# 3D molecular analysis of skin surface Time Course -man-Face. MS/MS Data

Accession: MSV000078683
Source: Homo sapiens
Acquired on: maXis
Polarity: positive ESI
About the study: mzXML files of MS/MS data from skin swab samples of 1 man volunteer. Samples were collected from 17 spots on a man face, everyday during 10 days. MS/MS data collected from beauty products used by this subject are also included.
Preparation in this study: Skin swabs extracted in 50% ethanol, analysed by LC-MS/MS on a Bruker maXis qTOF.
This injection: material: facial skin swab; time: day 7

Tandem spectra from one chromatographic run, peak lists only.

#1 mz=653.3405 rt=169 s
653.337 | 1000
650.342 | 304
584.266 | 245
629.094 | 240
319.046 | 232
538.754 | 224
150.109 | 219
495.566 | 219
651.225 | 219
177.107 | 211
252.106 | 211
651.520 | 211
559.197 | 198
566.293 | 186

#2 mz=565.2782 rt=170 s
565.282 | 1000
563.734 | 97
516.482 | 95
182.057 | 83
558.929 | 80
563.536 | 80
215.128 | 78
272.122 | 77
291.107 | 73
513.943 | 73
340.153 | 72
199.144 | 69
563.248 | 69
191.093 | 67

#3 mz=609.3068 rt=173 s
609.312 | 1000
590.058 | 189
391.725 | 184
565.697 | 167
557.278 | 164
607.321 | 150
466.742 | 147
600.508 | 144
159.086 | 136
375.132 | 133
510.569 | 133
569.656 | 133
573.382 | 133
381.173 | 130

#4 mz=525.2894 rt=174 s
525.288 | 1000
522.966 | 184
522.250 | 169
459.499 | 154
414.193 | 149
196.005 | 146
261.241 | 144
452.008 | 144
443.983 | 134
364.226 | 131
279.120 | 129
311.066 | 126
523.266 | 126
483.321 | 119

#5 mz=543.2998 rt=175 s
543.303 | 1000
463.488 | 411
498.472 | 411
499.490 | 374
100.049 | 358
447.063 | 337
501.784 | 305
159.101 | 295
111.046 | 268
441.178 | 268
307.112 | 263
539.942 | 263
99.064 | 258
116.996 | 253

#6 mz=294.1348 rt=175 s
239.165 | 1000
185.170 | 791
287.863 | 761
192.013 | 746
247.999 | 701
219.211 | 687
277.218 | 657
98.975 | 612
119.057 | 567
181.076 | 552
232.939 | 507
280.172 | 463
255.126 | 448
125.095 | 314

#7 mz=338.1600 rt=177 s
338.160 | 1000
293.176 | 294
193.957 | 283
325.194 | 273
293.097 | 267
251.133 | 257
133.081 | 241
336.198 | 241
311.191 | 230
299.163 | 214
298.922 | 208
319.100 | 208
201.858 | 198
225.042 | 171

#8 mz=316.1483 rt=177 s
316.147 | 1000
159.091 | 276
273.134 | 185
277.152 | 182
121.083 | 167
219.134 | 160
99.044 | 156
177.781 | 156
302.141 | 149
195.073 | 146
293.203 | 146
282.988 | 131
117.052 | 127
296.179 | 127

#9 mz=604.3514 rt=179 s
604.349 | 1000
587.340 | 465
541.775 | 230
600.615 | 222
589.062 | 217
588.306 | 213
371.026 | 196
291.144 | 187
589.330 | 187
590.372 | 187
241.080 | 183
427.215 | 178
602.341 | 178
516.265 | 170

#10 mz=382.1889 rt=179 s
382.191 | 1000
215.135 | 287
380.346 | 282
276.149 | 259
323.051 | 231
359.237 | 231
214.171 | 222
339.181 | 218
338.810 | 213
162.075 | 208
380.214 | 204
221.142 | 199
216.142 | 194
232.107 | 194

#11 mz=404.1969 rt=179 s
404.201 | 1000
185.114 | 539
277.168 | 319
381.138 | 302
393.208 | 302
287.043 | 280
273.750 | 258
393.689 | 258
199.181 | 253
169.040 | 236
394.199 | 214
402.222 | 209
286.157 | 203
201.121 | 198

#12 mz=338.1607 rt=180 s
338.162 | 1000
336.189 | 211
159.061 | 176
138.099 | 155
210.110 | 145
120.079 | 137
335.172 | 134
168.919 | 132
298.877 | 129
329.168 | 129
195.054 | 121
245.049 | 116
335.656 | 113
133.079 | 108

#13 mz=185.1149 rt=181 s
185.117 | 1000
133.979 | 378
133.895 | 272
159.961 | 261
143.953 | 250
183.055 | 250
128.947 | 244
141.957 | 244
133.093 | 239
103.096 | 233
163.105 | 206
91.053 | 178
93.072 | 172

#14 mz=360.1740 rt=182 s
360.173 | 1000
227.175 | 305
358.259 | 258
199.177 | 225
358.204 | 185
261.067 | 179
320.156 | 156
300.200 | 146
225.012 | 136
249.150 | 129
228.179 | 126
335.135 | 126
142.899 | 119
250.157 | 119

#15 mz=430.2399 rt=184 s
430.242 | 1000
289.097 | 335
427.227 | 335
323.119 | 311
422.288 | 304
102.088 | 298
127.084 | 298
217.129 | 298
426.211 | 292
123.115 | 286
339.962 | 280
159.065 | 273
299.121 | 267
418.990 | 267

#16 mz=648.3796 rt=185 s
648.376 | 1000
646.607 | 667
631.350 | 647
646.849 | 647
646.144 | 581
147.002 | 562
275.088 | 562
277.709 | 552
585.869 | 552
613.093 | 552
643.690 | 533
575.256 | 514
646.364 | 514
483.758 | 505

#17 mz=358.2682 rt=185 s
227.174 | 1000
250.144 | 776
199.179 | 750
222.770 | 483
215.969 | 474
216.124 | 440
250.166 | 431
242.064 | 405
229.187 | 396
112.855 | 379
227.215 | 379
276.288 | 371
349.176 | 354
356.293 | 336

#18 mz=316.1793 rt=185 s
177.120 | 1000
107.049 | 981
110.102 | 926
182.205 | 907
207.163 | 870
221.154 | 852
159.059 | 833
179.027 | 796
217.129 | 741
277.228 | 722
254.990 | 667
297.084 | 648
157.974 | 500
271.086 | 444

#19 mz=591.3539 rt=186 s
589.314 | 1000
591.356 | 771
589.809 | 444
522.497 | 322
307.171 | 296
533.252 | 291
529.472 | 281
330.194 | 275
241.074 | 260
238.832 | 250
584.915 | 250
544.553 | 235
588.439 | 219
397.263 | 209

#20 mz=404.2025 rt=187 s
404.198 | 1000
185.115 | 597
186.112 | 375
402.170 | 338
400.196 | 306
327.160 | 264
292.004 | 241
401.262 | 236
360.161 | 222
243.139 | 218
241.075 | 208
230.113 | 204
285.161 | 194
211.040 | 176

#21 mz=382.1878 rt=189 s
382.186 | 1000
121.085 | 68
231.023 | 67
337.175 | 65
351.124 | 60
176.988 | 55
166.088 | 53
373.134 | 52
374.219 | 52
380.354 | 50
371.199 | 49
219.116 | 47
161.091 | 46
345.126 | 46

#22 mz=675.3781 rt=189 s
675.387 | 1000
673.363 | 680
349.194 | 531
320.156 | 430
177.112 | 406
387.698 | 406
405.217 | 406
265.161 | 398
572.810 | 398
221.145 | 383
584.940 | 383
668.810 | 383
515.745 | 375
666.331 | 375

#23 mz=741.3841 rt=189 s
741.390 | 1000
731.986 | 135
689.918 | 132
738.700 | 95
739.657 | 95
682.332 | 93
739.376 | 93
204.087 | 90
655.688 | 90
723.776 | 86
514.124 | 84
491.158 | 81
466.802 | 75
643.296 | 75

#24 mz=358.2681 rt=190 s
199.180 | 1000
227.179 | 919
358.270 | 882
349.705 | 397
353.190 | 397
132.094 | 360
101.057 | 338
215.105 | 331
226.149 | 323
266.238 | 316
287.175 | 316
230.975 | 309
351.210 | 301
246.209 | 294

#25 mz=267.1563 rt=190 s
267.158 | 1000
265.142 | 297
265.051 | 232
145.066 | 224
243.062 | 224
249.141 | 215
144.094 | 207
209.082 | 203
177.126 | 195
215.146 | 195
207.098 | 175
168.989 | 167
205.091 | 163
265.249 | 159

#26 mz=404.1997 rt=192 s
404.200 | 1000
311.017 | 77
107.056 | 76
206.091 | 72
293.210 | 69
394.109 | 69
303.229 | 65
241.132 | 63
401.176 | 63
199.094 | 61
370.172 | 61
259.116 | 57
277.086 | 57
185.113 | 56

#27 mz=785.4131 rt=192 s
785.409 | 1000
183.152 | 174
242.076 | 161
783.623 | 122
356.211 | 117
519.890 | 117
366.200 | 112
516.293 | 112
746.962 | 109
337.819 | 107
501.254 | 107
164.921 | 104
782.409 | 104
243.037 | 101

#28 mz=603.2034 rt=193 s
603.195 | 1000
600.312 | 235
533.666 | 213
393.200 | 202
557.072 | 202
564.764 | 198
207.112 | 195
495.668 | 195
600.628 | 188
570.307 | 184
529.321 | 180
568.294 | 180
588.266 | 169
256.087 | 165

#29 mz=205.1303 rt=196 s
205.131 | 1000
178.119 | 183
185.088 | 116
144.084 | 110
180.982 | 107
203.070 | 55

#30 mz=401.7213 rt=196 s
230.110 | 1000
313.701 | 880
208.101 | 854
349.685 | 854
274.141 | 813
212.097 | 733
252.115 | 707
97.991 | 680
276.155 | 653
374.399 | 653
211.095 | 626
382.721 | 613
233.082 | 586
308.054 | 586

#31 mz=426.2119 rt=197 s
426.213 | 1000
415.730 | 103
314.205 | 101
400.882 | 101
417.749 | 101
264.141 | 99
384.691 | 97
133.093 | 88
266.124 | 85
390.741 | 85
230.120 | 81
237.300 | 81
248.752 | 81
111.071 | 79

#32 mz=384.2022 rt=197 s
384.203 | 1000
382.186 | 315
382.690 | 250
382.134 | 81
369.085 | 74
181.084 | 71
156.078 | 67
288.096 | 67
349.187 | 67
338.188 | 64
373.715 | 63
377.870 | 63
245.064 | 62
368.863 | 58

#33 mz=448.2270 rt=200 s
448.228 | 1000
401.205 | 65
431.264 | 64
303.138 | 62
405.867 | 62
435.844 | 62
225.144 | 61
249.176 | 55
317.147 | 55
415.259 | 55
418.209 | 54
430.327 | 54
151.074 | 52
245.145 | 51

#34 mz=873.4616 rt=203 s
873.457 | 1000
497.100 | 244
617.235 | 240
858.233 | 231
850.705 | 226
870.151 | 226
871.931 | 226
749.161 | 222
777.406 | 213
283.098 | 199
135.003 | 195
871.420 | 186
588.773 | 181
738.521 | 181

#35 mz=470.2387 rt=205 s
470.239 | 1000
467.234 | 91
459.256 | 75
459.747 | 65
111.042 | 60
417.277 | 57
231.120 | 56
362.689 | 55
329.204 | 50
454.534 | 50
442.530 | 49
435.706 | 48
217.100 | 45
221.116 | 44

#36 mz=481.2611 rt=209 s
459.230 | 1000
440.259 | 508
415.871 | 475
129.101 | 451
233.073 | 451
308.138 | 410
329.193 | 402
189.104 | 394
228.134 | 394
261.128 | 385
359.191 | 385
133.090 | 377
239.158 | 377
319.654 | 377

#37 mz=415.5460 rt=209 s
284.879 | 1000
344.169 | 915
413.873 | 882
244.133 | 830
350.192 | 814
393.218 | 797
413.209 | 763
123.115 | 678
221.764 | 678
349.183 | 678
100.995 | 661
323.283 | 661
225.975 | 627
413.258 | 576

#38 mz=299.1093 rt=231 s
299.110 | 1000
257.243 | 208
297.235 | 199
253.140 | 125
211.069 | 113
165.988 | 111
200.777 | 111
297.211 | 109
238.113 | 104
189.123 | 97
149.101 | 95
297.176 | 95
282.118 | 92
92.889 | 90

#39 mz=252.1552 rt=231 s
212.201 | 1000
195.095 | 834
76.028 | 722
109.071 | 704
167.146 | 704
123.115 | 667
234.930 | 593
232.900 | 111

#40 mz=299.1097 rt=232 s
299.112 | 1000
257.247 | 344
211.058 | 128
239.088 | 92
297.170 | 92
158.841 | 90
210.139 | 86
297.223 | 86
197.038 | 82
241.148 | 81
197.930 | 75
127.943 | 73
225.072 | 73
275.253 | 73

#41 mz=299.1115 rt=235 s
299.110 | 1000
257.249 | 142
214.011 | 91
237.128 | 89
193.123 | 86
225.048 | 78
254.094 | 78
257.126 | 76
278.898 | 76
115.154 | 73
272.947 | 73
296.247 | 73
196.119 | 71
258.248 | 71

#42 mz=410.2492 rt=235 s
410.251 | 1000
132.103 | 367
135.054 | 353
108.098 | 345
408.186 | 345
205.868 | 295
299.104 | 295
219.113 | 288
313.211 | 288
367.080 | 288
162.940 | 281
300.110 | 281
340.237 | 281
317.203 | 266

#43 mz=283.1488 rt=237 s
283.153 | 1000
135.114 | 318
268.239 | 311
139.109 | 305
261.244 | 285
244.233 | 271
279.040 | 265
97.107 | 252
243.223 | 238
281.159 | 232
164.933 | 225
248.237 | 219
265.132 | 212
241.142 | 199

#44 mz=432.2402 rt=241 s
432.241 | 1000
293.208 | 322
203.036 | 219
414.231 | 214
291.193 | 167
417.232 | 167
258.116 | 161
322.182 | 161
226.949 | 158
415.227 | 150
279.203 | 142
224.162 | 136
125.097 | 133
398.141 | 119

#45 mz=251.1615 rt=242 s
251.162 | 1000
249.152 | 233
231.102 | 146
210.124 | 141
213.040 | 135
231.053 | 135
235.146 | 135
159.116 | 133
217.082 | 125
141.135 | 122
217.197 | 117
219.022 | 117
209.076 | 111
172.834 | 108

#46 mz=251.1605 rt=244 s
251.162 | 1000
249.147 | 161
233.117 | 120
247.106 | 116
169.180 | 110
147.108 | 108
198.081 | 94
235.214 | 94
210.974 | 85
211.943 | 85
209.116 | 83
235.171 | 83
148.046 | 79
234.939 | 73

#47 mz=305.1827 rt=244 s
245.153 | 1000
231.120 | 470
246.160 | 461
243.174 | 436
205.137 | 410
258.063 | 393
247.131 | 385
285.101 | 333
303.197 | 333
259.212 | 325
162.045 | 316
244.177 | 299
127.035 | 256
264.206 | 256

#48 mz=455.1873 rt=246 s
455.187 | 1000
170.929 | 85
261.118 | 85
394.214 | 78
182.081 | 77
227.179 | 77
360.694 | 77
193.126 | 74
452.276 | 74
409.209 | 70
412.885 | 69
415.254 | 67
133.106 | 66
242.962 | 63

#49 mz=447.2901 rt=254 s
447.292 | 1000
121.044 | 311
323.194 | 289
430.248 | 283
253.083 | 267
406.171 | 261
258.060 | 250
219.096 | 239
76.917 | 228
373.338 | 200
170.168 | 194
218.125 | 194
444.974 | 194
445.188 | 194

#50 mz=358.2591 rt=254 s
358.261 | 1000
107.968 | 487
339.995 | 461
299.197 | 419
340.131 | 419
299.115 | 410
108.094 | 359
356.327 | 342
356.218 | 333
313.070 | 299
197.105 | 171

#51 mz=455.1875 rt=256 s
455.189 | 1000
444.403 | 77
194.114 | 70
306.101 | 65
361.182 | 61
356.872 | 58
428.701 | 56
225.048 | 55
414.168 | 55
139.010 | 53
424.262 | 53
428.322 | 53
265.112 | 52
316.131 | 52

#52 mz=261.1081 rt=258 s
261.107 | 1000
125.066 | 255
259.115 | 250
143.114 | 199
155.105 | 184
228.095 | 184
244.236 | 163

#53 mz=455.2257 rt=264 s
455.228 | 1000
369.130 | 172
294.178 | 144
452.224 | 126
405.469 | 121
267.115 | 118
337.237 | 118
413.269 | 118
453.244 | 118
329.265 | 106
388.125 | 101
313.200 | 98
195.070 | 92
358.788 | 92

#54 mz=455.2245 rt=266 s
455.224 | 1000
436.250 | 138
318.168 | 124
441.495 | 117
393.136 | 106
392.939 | 99
253.298 | 96
405.241 | 94
329.244 | 92
242.931 | 89
211.130 | 87
217.141 | 87
239.121 | 87
261.102 | 87

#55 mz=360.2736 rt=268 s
360.271 | 1000
246.875 | 160
144.103 | 130
145.049 | 130
227.065 | 130
358.204 | 130
250.185 | 114
233.787 | 106
258.155 | 106
137.099 | 101
341.060 | 98
226.951 | 95
345.762 | 95
281.136 | 87

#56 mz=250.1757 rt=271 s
250.175 | 1000
233.115 | 184
238.119 | 172
217.088 | 159
227.170 | 156
215.169 | 144
216.936 | 141
110.071 | 137
216.127 | 131
231.099 | 131
136.057 | 125
232.921 | 119
159.976 | 116
208.164 | 112

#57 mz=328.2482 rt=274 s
328.248 | 1000
270.184 | 404
269.174 | 322
207.132 | 304
245.229 | 292
311.222 | 292
291.202 | 281
167.136 | 263
230.101 | 263
284.943 | 263
270.244 | 246
153.126 | 240
101.943 | 234
294.236 | 228

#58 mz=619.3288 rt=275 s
619.330 | 1000
457.270 | 373
365.085 | 317
358.856 | 214
296.237 | 203
431.132 | 203
587.016 | 196
245.058 | 181
581.604 | 177
185.031 | 166
604.661 | 162
365.109 | 151
247.119 | 148
367.244 | 144

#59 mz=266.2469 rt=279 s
266.250 | 1000
205.100 | 173
237.245 | 169
264.160 | 166
106.063 | 156
150.097 | 139
203.135 | 139
122.068 | 132
198.168 | 129
234.210 | 119
248.127 | 115
264.231 | 105
215.180 | 102
209.185 | 88

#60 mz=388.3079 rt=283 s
386.286 | 1000
333.777 | 431
135.005 | 406
240.222 | 358
327.207 | 350
386.195 | 309
373.303 | 285
369.303 | 276
337.120 | 252
311.168 | 228
279.164 | 195
313.042 | 179
306.903 | 154
307.081 | 98

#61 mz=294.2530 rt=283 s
294.254 | 1000
211.031 | 299
246.143 | 228
227.954 | 223
123.038 | 218
277.192 | 218
279.723 | 213
155.986 | 208
95.062 | 204
276.239 | 204
226.951 | 194
292.147 | 171
254.205 | 161
115.054 | 156

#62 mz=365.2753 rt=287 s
365.273 | 1000
299.202 | 266
262.217 | 218
110.072 | 172
240.039 | 160
126.052 | 136
324.809 | 136
307.230 | 127
261.151 | 124
97.059 | 122
109.885 | 120
271.108 | 112
263.210 | 110
321.282 | 105

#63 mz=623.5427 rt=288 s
323.265 | 1000
324.265 | 309
212.752 | 117
275.138 | 115
348.870 | 102
398.176 | 96
544.242 | 96
239.097 | 94
201.044 | 91
135.003 | 87
206.145 | 87
262.213 | 87
554.903 | 87
620.340 | 83

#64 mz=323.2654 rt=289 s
262.213 | 1000
323.266 | 923
263.220 | 242
247.253 | 212
107.086 | 179
126.054 | 176
321.093 | 172
277.997 | 161
191.143 | 154
261.826 | 154
244.896 | 150
308.222 | 150
104.042 | 143
168.074 | 143

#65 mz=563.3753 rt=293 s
563.376 | 1000
561.330 | 214
485.967 | 123
338.280 | 109
357.225 | 109
369.207 | 109
417.240 | 109
560.308 | 109
561.699 | 109
337.102 | 107
546.385 | 101
509.369 | 98
267.102 | 96
338.257 | 94

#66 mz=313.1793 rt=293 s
313.183 | 1000
280.264 | 563
109.100 | 162
281.266 | 159
121.036 | 149
250.257 | 149
229.085 | 136
197.189 | 129
298.283 | 126
191.107 | 117
278.247 | 117
107.093 | 110
262.955 | 110
311.221 | 110

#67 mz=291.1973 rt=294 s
289.297 | 1000
273.190 | 692
206.222 | 425
171.993 | 392
245.195 | 375
275.214 | 375
274.237 | 367
226.125 | 350
223.124 | 333
261.119 | 325
291.196 | 325
224.127 | 317
273.223 | 308
288.284 | 292

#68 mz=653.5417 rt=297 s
338.267 | 1000
339.273 | 200
97.001 | 154
341.151 | 134
621.355 | 134
271.721 | 127
589.129 | 119
215.157 | 116
339.162 | 116
453.058 | 114
316.307 | 111
365.320 | 104
372.219 | 101
359.791 | 99

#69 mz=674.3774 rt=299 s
674.384 | 1000
671.273 | 903
672.276 | 526
155.069 | 248
238.866 | 239
589.961 | 234
547.292 | 230
349.172 | 226
226.948 | 217
672.830 | 203
221.136 | 195
233.136 | 195
619.373 | 195
277.086 | 190

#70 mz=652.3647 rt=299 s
652.356 | 1000
431.243 | 362
338.199 | 355
220.888 | 342
317.289 | 342
250.150 | 329
463.227 | 329
341.277 | 309
171.139 | 296
193.121 | 283
473.153 | 283
649.028 | 283
650.317 | 276
318.165 | 263

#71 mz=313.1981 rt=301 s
313.198 | 1000
280.260 | 500
293.216 | 356
248.256 | 343
271.261 | 301
215.189 | 294
274.973 | 281
264.024 | 260
311.171 | 253
277.218 | 233
311.220 | 233
294.236 | 226
160.967 | 192
298.282 | 192

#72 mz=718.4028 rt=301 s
718.398 | 1000
716.868 | 341
448.250 | 318
170.864 | 307
171.140 | 296
707.896 | 274
177.123 | 246
303.214 | 246
137.058 | 235
318.311 | 235
240.148 | 224
629.009 | 224
649.992 | 218
241.191 | 212

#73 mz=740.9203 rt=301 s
740.913 | 1000
221.142 | 631
737.402 | 595
414.748 | 559
199.181 | 548
429.443 | 548
737.940 | 548
172.136 | 512
265.171 | 512
549.264 | 512
375.207 | 488
100.993 | 464
235.913 | 464
278.150 | 452

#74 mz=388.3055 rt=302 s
388.305 | 1000
344.952 | 125
280.272 | 115
314.078 | 115
322.264 | 115
217.073 | 103
331.980 | 97
367.019 | 58
343.239 | 46

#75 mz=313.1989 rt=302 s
280.262 | 1000
254.252 | 746
311.275 | 646
155.058 | 536
207.169 | 455
137.064 | 418
95.085 | 373
266.248 | 345
298.279 | 336
293.213 | 327
297.180 | 318
226.214 | 309
299.262 | 309
230.095 | 300

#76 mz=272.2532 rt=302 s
254.251 | 1000
186.937 | 294
121.109 | 282
233.112 | 277
194.864 | 266
255.250 | 260
187.176 | 254
256.189 | 249
224.240 | 237
248.227 | 209
225.239 | 192
257.088 | 186
117.050 | 181
268.076 | 169

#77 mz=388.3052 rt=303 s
388.303 | 1000
270.257 | 219
197.024 | 179
218.928 | 179
304.894 | 165
385.389 | 161
175.026 | 152
386.292 | 138
293.063 | 134
146.093 | 121
262.255 | 112
386.226 | 62

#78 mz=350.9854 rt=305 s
348.995 | 1000
334.192 | 245
277.305 | 230
349.187 | 230
251.108 | 224
272.979 | 214
196.979 | 209
335.223 | 209
349.201 | 209
348.306 | 199
349.209 | 184
160.022 | 179
308.114 | 179
350.989 | 173

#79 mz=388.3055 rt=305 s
388.306 | 1000
348.990 | 523
259.911 | 445
350.214 | 367
115.039 | 359
107.966 | 328
203.155 | 328
212.146 | 328
265.145 | 328
386.402 | 320
371.287 | 289
350.982 | 281
356.796 | 250
352.217 | 242

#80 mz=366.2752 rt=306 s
366.274 | 1000
110.068 | 491
294.134 | 190
156.075 | 179
198.070 | 176
320.275 | 176
209.113 | 168
111.069 | 165
226.984 | 165
333.044 | 165
203.116 | 143
222.108 | 140
348.143 | 140
109.102 | 136

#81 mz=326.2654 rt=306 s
326.265 | 1000
130.052 | 340
279.117 | 261
169.196 | 255
147.075 | 250
267.278 | 245
239.014 | 239
110.104 | 234
129.066 | 234
299.284 | 229
98.985 | 218
279.270 | 218
230.198 | 202
308.117 | 197

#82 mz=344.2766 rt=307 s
344.277 | 1000
325.083 | 432
230.177 | 351
235.134 | 351
322.980 | 318
153.129 | 304
193.049 | 277
111.076 | 270
240.240 | 250
325.237 | 250
282.165 | 236
193.127 | 230
215.111 | 223
342.116 | 223

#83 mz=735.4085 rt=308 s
735.412 | 1000
294.281 | 223
615.812 | 203
348.265 | 195
337.131 | 183
681.355 | 179
627.613 | 175
337.098 | 163
731.426 | 163
733.376 | 159
438.198 | 151
502.716 | 151
374.061 | 147
446.512 | 143

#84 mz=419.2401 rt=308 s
419.245 | 1000
352.278 | 846
352.913 | 406
417.251 | 398
177.049 | 390
359.214 | 390
171.143 | 350
309.142 | 309
395.105 | 309
214.058 | 293
308.129 | 285
312.201 | 285
390.207 | 285
404.252 | 268

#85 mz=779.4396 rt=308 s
779.436 | 1000
436.958 | 201
360.914 | 196
364.173 | 187
769.469 | 183
308.118 | 178
449.166 | 173
635.305 | 173
657.927 | 173
368.183 | 169
723.471 | 169
776.940 | 169
706.912 | 164
463.776 | 151

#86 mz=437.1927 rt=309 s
437.194 | 1000
401.210 | 383
320.149 | 210
338.309 | 173
156.073 | 165
265.125 | 165
252.934 | 149
293.179 | 141
322.715 | 141
435.175 | 133
435.337 | 133
435.262 | 117
352.269 | 113
435.042 | 105

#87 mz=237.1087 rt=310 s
237.108 | 1000
235.124 | 571
103.063 | 318
155.105 | 299
145.104 | 253
235.195 | 234
131.016 | 208
222.096 | 195
75.953 | 175
220.214 | 78
203.848 | 39

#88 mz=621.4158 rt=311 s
621.421 | 1000
394.812 | 135
530.296 | 129
586.948 | 129
345.204 | 127
329.165 | 122
276.205 | 114
338.197 | 105
428.063 | 100
618.383 | 96
515.505 | 94
350.166 | 92
337.109 | 87
461.156 | 85

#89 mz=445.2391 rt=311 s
445.241 | 1000
427.318 | 399
172.147 | 358
193.115 | 358
443.187 | 324
216.110 | 270
171.133 | 230
245.077 | 169
402.138 | 162
443.233 | 128

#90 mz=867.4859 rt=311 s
867.492 | 1000
226.948 | 527
753.410 | 491
722.924 | 436
827.013 | 427
812.726 | 400
597.420 | 382
648.927 | 373
758.187 | 373
820.221 | 364
449.030 | 354
719.156 | 354
852.964 | 354
605.317 | 345

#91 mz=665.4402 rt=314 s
665.444 | 1000
451.230 | 422
371.191 | 377
226.954 | 305
340.087 | 305
577.986 | 305
139.974 | 292
366.272 | 279
561.742 | 273
335.139 | 266
590.068 | 247
611.335 | 234
259.135 | 227
463.184 | 221
